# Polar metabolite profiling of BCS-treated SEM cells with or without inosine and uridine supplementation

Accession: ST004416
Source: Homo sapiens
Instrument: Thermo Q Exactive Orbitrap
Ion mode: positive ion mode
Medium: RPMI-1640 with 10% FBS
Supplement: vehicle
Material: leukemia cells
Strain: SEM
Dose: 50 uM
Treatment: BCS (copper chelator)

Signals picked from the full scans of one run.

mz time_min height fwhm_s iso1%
118.065 3.98 2.6e5 29 -
175.116 3.98 1.1e5 25 -
188.092 3.98 1.0e5 11 -
135.080 4.00 1.9e5 64 -
118.088 4.00 1.5e5 17 -
90.547 4.00 1.2e5 14 -
174.107 4.00 1.1e5 26 -
192.138 4.00 9.4e4 15 -
681.482 4.02 1.5e5 11 -
112.039 4.02 1.1e5 23 -
771.568 4.02 9.6e4 15 -
270.060 4.02 9.4e4 21 -
116.070 4.02 8.0e4 22 -
90.066 4.02 6.6e4 8 -
124.087 4.04 7.1e5 5 -
142.123 4.04 1.1e5 40 -
87.510 4.04 8.1e4 36 -
721.505 4.04 7.3e4 14 -
414.231 4.06 5.6e5 6 -
164.143 4.06 1.8e5 40 -
314.146 4.06 1.1e5 39 -
256.263 4.06 1.1e5 11 -
760.460 4.06 8.2e4 13 -
213.123 4.06 7.8e4 15 -
186.222 4.06 7.3e4 11 -
86.096 4.08 8.2e5 6 -
255.043 4.08 4.4e5 6 -
140.082 4.08 3.6e5 6 -
101.071 4.08 3.1e5 10 -
125.071 4.08 1.8e5 53 -
407.000 4.08 1.4e5 21 -
141.066 4.08 1.3e5 7 -
820.619 4.08 1.2e5 17 -
123.100 4.08 1.1e5 75 -
309.126 4.08 8.9e4 6 -
231.097 4.08 8.7e4 18 -
425.010 4.08 8.3e4 8 -
845.438 4.09 2.0e5 29 -
87.623 4.09 1.2e5 11 -
153.091 4.09 6.7e4 9 -
414.051 4.11 2.7e5 18 -
194.118 4.11 9.5e4 11 -
171.076 4.11 9.1e4 15 -
692.556 4.11 7.9e4 13 -
241.170 4.11 7.3e4 14 -
124.087 4.13 6.1e5 5 -
270.315 4.13 2.4e5 41 -
205.071 4.13 1.9e5 28 -
267.084 4.13 9.7e4 16 -
214.071 4.13 8.3e4 13 -
417.997 4.15 4.8e5 62 -
413.776 4.15 4.4e5 7 -
141.139 4.15 2.7e5 14 -
371.314 4.15 1.2e5 52 -
147.080 4.15 1.1e5 44 -
294.116 4.15 9.7e4 47 -
415.232 4.15 8.8e4 23 -
719.540 4.15 7.9e4 20 -
158.190 4.17 1.9e5 43 -
87.399 4.17 1.4e5 15 -
147.092 4.17 8.8e4 24 -
621.439 4.17 8.5e4 9 -
128.034 4.17 7.3e4 5 -
537.192 4.19 1.0e5 17 -
181.122 4.19 6.7e4 7 -
290.095 4.21 1.3e5 18 -
87.623 4.21 1.2e5 7 -
411.944 4.21 8.8e4 6 -
736.575 4.21 7.1e4 10 -
89.995 4.23 3.4e5 47 -
414.059 4.23 2.6e5 22 -
468.387 4.23 1.1e5 23 -
174.185 4.23 9.5e4 23 -
628.883 4.23 7.8e4 13 -
155.081 4.23 7.6e4 30 -
380.337 4.23 6.5e4 5 -
271.319 4.23 6.1e4 10 -
124.087 4.25 6.1e5 8 -
72.050 4.25 1.0e5 13 -
120.044 4.25 9.2e4 9 -
174.112 4.25 7.5e4 8 -
830.906 4.25 6.9e4 9 -
201.087 4.27 3.7e5 31 -
144.102 4.27 2.2e5 17 -
90.547 4.27 1.2e5 17 -
237.164 4.27 8.6e4 16 -
447.346 4.27 8.6e4 10 -
216.087 4.27 7.6e4 15 -
136.112 4.29 2.0e5 92 -
217.071 4.29 1.5e5 52 -
798.633 4.29 9.5e4 20 -
282.279 4.29 7.0e4 34 -
413.968 4.31 7.8e5 77 -
418.009 4.31 4.3e5 61 -
544.033 4.31 2.1e5 34 -
132.107 4.31 1.4e5 13 -
152.071 4.31 9.0e4 21 -
367.268 4.31 8.1e4 10 -
163.148 4.31 6.8e4 10 -
404.309 4.31 6.5e4 8 -
813.974 4.32 5.9e5 78 -
205.126 4.32 4.1e5 22 -
90.218 4.32 1.4e5 44 -
142.086 4.32 7.7e4 11 -
256.227 4.32 6.9e4 14 -
149.064 4.32 6.6e4 8 -
90.330 4.32 6.6e4 24 -
251.046 4.34 1.3e5 55 -
142.063 4.34 1.2e5 13 -
256.263 4.34 9.7e4 38 -
290.240 4.34 7.4e4 28 -
132.096 4.36 1.3e5 9 -
87.399 4.36 1.2e5 39 -
90.547 4.36 1.1e5 18 -
315.174 4.36 1.0e5 43 -
174.095 4.36 8.7e4 7 -
128.071 4.36 8.5e4 31 -
425.012 4.36 7.7e4 18 -
351.009 4.36 6.8e4 9 -
239.066 4.36 6.4e4 17 -
255.043 4.38 3.4e5 24 -
123.080 4.38 1.0e5 41 -
124.087 4.40 6.3e5 10 -
763.992 4.40 9.9e4 10 -
132.142 4.40 9.5e4 10 -
200.184 4.40 8.3e4 24 -
103.751 4.40 8.0e4 51 -
369.352 4.40 5.8e4 11 -
414.042 4.42 5.5e5 16 -
809.898 4.42 1.3e5 13 -
433.330 4.42 9.5e4 18 -
85.028 4.42 9.3e4 30 -
530.071 4.42 7.7e4 9 -
702.539 4.42 7.0e4 14 -
222.097 4.44 9.0e5 8 -
102.128 4.44 3.9e5 92 -
149.064 4.44 1.1e5 5 -
115.087 4.44 1.0e5 16 -
171.076 4.44 9.9e4 16 -
167.082 4.44 9.5e4 16 -
362.973 4.44 9.4e4 51 -
545.036 4.44 9.2e4 11 -
414.787 4.44 8.5e4 13 -
814.686 4.44 8.4e4 12 -
614.482 4.44 8.4e4 29 -
199.144 4.44 8.2e4 28 -
155.107 4.44 7.0e4 9 -
782.600 4.44 6.7e4 10 -
721.591 4.44 6.5e4 14 -
277.200 4.44 5.5e4 10 -
173.092 4.46 7.7e5 21 -
414.241 4.46 1.6e5 14 -
87.623 4.46 9.5e4 11 -
796.584 4.46 9.4e4 18 -
305.269 4.46 8.9e4 23 -
414.066 4.48 2.2e5 21 -
124.039 4.48 1.3e5 23 -
413.952 4.50 3.8e5 18 -
672.910 4.50 1.8e5 13 -
741.479 4.50 1.7e5 22 -
71.939 4.50 1.6e5 8 -
119.085 4.50 1.6e5 14 -
719.464 4.50 1.3e5 15 -
250.092 4.50 1.1e5 14 -
407.000 4.50 9.1e4 24 -
794.568 4.50 8.7e4 15 -
337.031 4.50 7.7e4 10 -
242.284 4.50 7.5e4 17 -
516.303 4.50 7.3e4 9 -
241.028 4.50 7.2e4 8 -
103.039 4.52 1.3e5 20 -
184.060 4.52 6.2e4 6 -
237.164 4.52 6.1e4 22 -
413.944 4.54 1.5e5 17 -
134.106 4.54 1.4e5 54 -
738.949 4.54 1.1e5 23 -
675.438 4.54 8.9e4 9 -
652.410 4.54 6.7e4 10 -
86.060 4.54 6.2e4 5 -
584.356 4.55 1.5e5 30 -
144.066 4.55 1.4e5 68 -
415.979 4.55 1.3e5 34 -
763.490 4.55 1.2e5 26 -
340.348 4.55 1.0e5 51 -
798.634 4.55 9.3e4 11 -
209.092 4.55 9.1e4 17 -
767.538 4.55 6.5e4 7 -
173.132 4.55 5.9e4 9 -
414.059 4.57 2.4e5 15 -
810.039 4.57 1.5e5 21 -
310.310 4.57 1.1e5 26 -
214.071 4.57 9.5e4 37 -
297.135 4.57 6.8e4 14 -
824.484 4.57 5.6e4 8 -
90.330 4.57 5.5e4 9 -
142.050 4.59 2.3e5 16 -
190.050 4.59 1.6e5 70 -
413.919 4.59 1.4e5 22 -
780.457 4.59 1.1e5 23 -
760.459 4.59 9.5e4 24 -
132.061 4.59 9.3e4 18 -
730.573 4.59 8.2e4 9 -
750.541 4.59 7.6e4 7 -
353.325 4.59 6.2e4 10 -
266.088 4.61 1.4e5 17 -
564.359 4.61 1.1e5 29 -
413.783 4.63 5.7e5 54 18
178.159 4.63 1.7e5 98 -
132.107 4.63 1.5e5 13 -
785.503 4.63 1.2e5 21 -
716.935 4.63 1.1e5 22 -
763.992 4.63 9.8e4 7 -
782.472 4.63 9.7e4 6 -
716.556 4.63 7.4e4 9 -
184.006 4.63 6.5e4 9 -
147.092 4.63 6.1e4 12 -
414.235 4.65 5.8e5 11 -
150.104 4.65 1.1e5 9 -
150.112 4.65 8.8e4 20 -
741.980 4.65 8.0e4 10 -
134.109 4.65 7.7e4 15 -
139.163 4.65 5.4e4 8 -
217.118 4.65 5.1e4 8 -
470.069 4.67 2.5e5 16 -
384.294 4.67 9.4e4 10 -
760.961 4.67 9.3e4 18 -
267.195 4.67 7.4e4 6 -
535.092 4.69 4.1e5 47 -
413.772 4.69 3.9e5 8 -
413.789 4.69 3.8e5 18 -
694.420 4.69 2.4e5 21 -
529.078 4.69 2.2e5 46 -
173.128 4.69 1.7e5 22 -
395.994 4.69 1.7e5 28 -
628.382 4.69 1.5e5 33 -
119.085 4.69 1.5e5 15 -
415.231 4.69 1.4e5 10 -
138.122 4.69 1.2e5 23 -
118.052 4.69 1.1e5 18 -
791.625 4.69 9.1e4 8 -
174.076 4.69 8.8e4 26 -
468.389 4.69 5.4e4 8 -
396.980 4.71 3.4e5 55 -
132.097 4.71 1.7e5 35 -
118.090 4.71 1.2e5 14 -
562.343 4.71 1.1e5 22 -
118.053 4.71 9.0e4 18 -
138.055 4.71 8.2e4 6 -
120.044 4.71 7.2e4 24 -
738.446 4.73 1.3e5 33 -
150.058 4.75 1.7e5 6 -
449.969 4.75 1.3e5 26 -
414.222 4.77 3.3e5 22 -
350.985 4.77 2.2e5 55 -
414.067 4.77 1.8e5 9 -
814.974 4.77 1.7e5 17 -
133.099 4.77 1.4e5 32 -
628.883 4.77 1.2e5 29 -
89.995 4.78 3.7e5 11 -
103.500 4.78 3.7e5 92 -
90.108 4.78 3.5e5 63 -
380.964 4.78 3.0e5 56 -
415.972 4.78 1.9e5 57 -
650.395 4.78 1.6e5 22 -
736.431 4.78 1.1e5 23 -
414.985 4.80 2.0e5 9 -
118.081 4.80 1.8e5 11 -
147.092 4.80 8.2e4 7 -
275.076 4.82 2.2e5 8 -
118.120 4.82 1.0e5 30 -
183.102 4.82 6.1e4 9 -
138.048 4.84 6.8e5 5 -
430.001 4.84 3.0e5 52 -
123.092 4.84 2.1e5 22 -
415.097 4.84 2.0e5 9 -
414.091 4.84 1.3e5 16 -
255.043 4.86 4.6e5 7 -
231.097 4.86 2.3e5 26 -
118.082 4.86 1.7e5 17 -
398.976 4.86 1.3e5 15 -
516.302 4.86 1.2e5 12 -
795.608 4.86 1.2e5 67 -
199.144 4.86 7.6e4 14 -
141.123 4.86 7.2e4 10 -
528.074 4.88 8.1e5 48 -
141.066 4.88 1.9e5 10 -
246.069 4.88 1.9e5 28 -
203.082 4.88 1.5e5 12 -
258.080 4.88 1.1e5 17 -
254.108 4.88 8.2e4 14 -
138.116 4.90 7.0e5 46 -
228.098 4.90 3.2e5 9 -
221.092 4.90 2.2e5 8 -
431.093 4.90 2.0e5 10 -
560.327 4.90 1.6e5 24 -
432.279 4.90 1.5e5 58 -
250.092 4.90 1.3e5 20 -
147.080 4.90 1.2e5 79 -
650.896 4.90 1.2e5 30 -
202.107 4.90 1.1e5 37 -
472.275 4.90 1.1e5 9 -
347.097 4.90 1.0e5 35 -
112.039 4.90 1.0e5 23 -
160.043 4.90 9.1e4 7 -
301.049 4.90 7.9e4 12 -
798.597 4.90 7.7e4 17 -
233.065 4.90 7.0e4 9 -
162.076 4.92 4.3e5 22 -
448.976 4.92 3.8e5 26 -
560.046 4.92 3.0e5 13 -
71.939 4.92 2.2e5 22 -
444.331 4.92 2.2e5 163 -
476.307 4.92 1.4e5 35 -
520.334 4.92 1.4e5 32 -
91.107 4.92 1.2e5 40 -
112.050 4.92 1.2e5 14 -
750.541 4.92 1.1e5 14 -
194.085 4.92 1.0e5 29 -
606.872 4.92 1.0e5 10 -
72.050 4.92 9.9e4 6 -
209.045 4.92 9.8e4 12 -
186.113 4.92 8.0e4 16 -
228.232 4.92 7.9e4 7 -
218.139 4.92 7.5e4 10 -
185.092 4.94 6.5e5 28 -
119.085 4.94 2.1e5 9 -
216.087 4.94 2.1e5 27 -
164.092 4.94 1.7e5 17 -
705.581 4.94 1.4e5 25 -
167.081 4.94 1.4e5 41 -
123.080 4.94 1.3e5 26 -
353.324 4.94 1.2e5 65 -
433.331 4.94 1.1e5 28 -
380.337 4.94 1.1e5 12 -
274.274 4.94 1.1e5 16 -
213.160 4.94 1.1e5 47 -
242.175 4.94 1.0e5 87 -
227.139 4.94 9.7e4 8 -
754.569 4.94 9.7e4 62 -
370.331 4.94 9.4e4 9 -
273.071 4.94 9.4e4 13 -
178.086 4.94 8.2e4 13 -
154.050 4.94 7.3e4 23 -
127.061 4.96 9.1e5 16 -
230.175 4.96 1.6e5 36 -
567.063 4.96 1.5e5 10 -
461.207 4.96 1.4e5 50 -
537.192 4.96 1.3e5 27 -
87.623 4.96 1.3e5 64 -
570.457 4.96 1.3e5 164 -
748.576 4.96 1.1e5 73 -
158.045 4.96 1.0e5 20 -
163.148 4.96 9.6e4 10 -
716.434 4.96 9.0e4 7 -
158.081 4.96 6.8e4 9 -
267.083 4.96 6.5e4 5 -
398.010 4.98 1.4e5 52 -
344.227 4.98 1.4e5 88 -
87.399 4.98 1.4e5 14 -
203.175 4.98 1.4e5 24 -
752.514 4.98 1.1e5 80 -
294.116 4.98 1.1e5 73 -
198.087 4.98 1.1e5 29 -
800.614 4.98 1.1e5 49 -
227.103 4.98 1.0e5 16 -
277.200 4.98 8.5e4 33 -
286.097 4.98 6.7e4 12 -
450.933 5.00 5.3e5 16 -
192.138 5.00 2.3e5 37 -
118.091 5.00 1.6e5 14 -
533.101 5.00 1.2e5 18 -
368.425 5.00 9.3e4 72 -
421.960 5.00 9.1e4 15 -
264.079 5.01 3.4e5 28 -
156.065 5.01 2.3e5 15 -
84.509 5.01 2.2e5 29 -
108.044 5.01 1.9e5 29 -
172.067 5.01 1.4e5 17 -
190.107 5.01 1.2e5 52 -
816.644 5.01 1.2e5 29 -
796.582 5.01 1.1e5 31 -
206.066 5.01 1.1e5 62 -
368.264 5.01 1.1e5 77 -
730.573 5.01 9.9e4 35 -
702.539 5.01 7.9e4 15 -
117.085 5.03 3.6e5 25 -
747.571 5.03 3.5e5 58 -
156.079 5.03 2.3e5 18 -
221.121 5.03 2.2e5 30 -
838.629 5.03 1.8e5 55 -
521.083 5.03 1.3e5 31 -
584.016 5.03 1.1e5 6 -
745.592 5.03 1.0e5 38 -
216.196 5.03 9.7e4 67 -
466.908 5.03 8.5e4 18 -
255.043 5.05 9.0e5 8 -
239.149 5.05 8.6e5 158 -
204.087 5.05 4.9e5 52 -
168.011 5.05 3.8e5 53 -
612.999 5.05 3.1e5 14 -
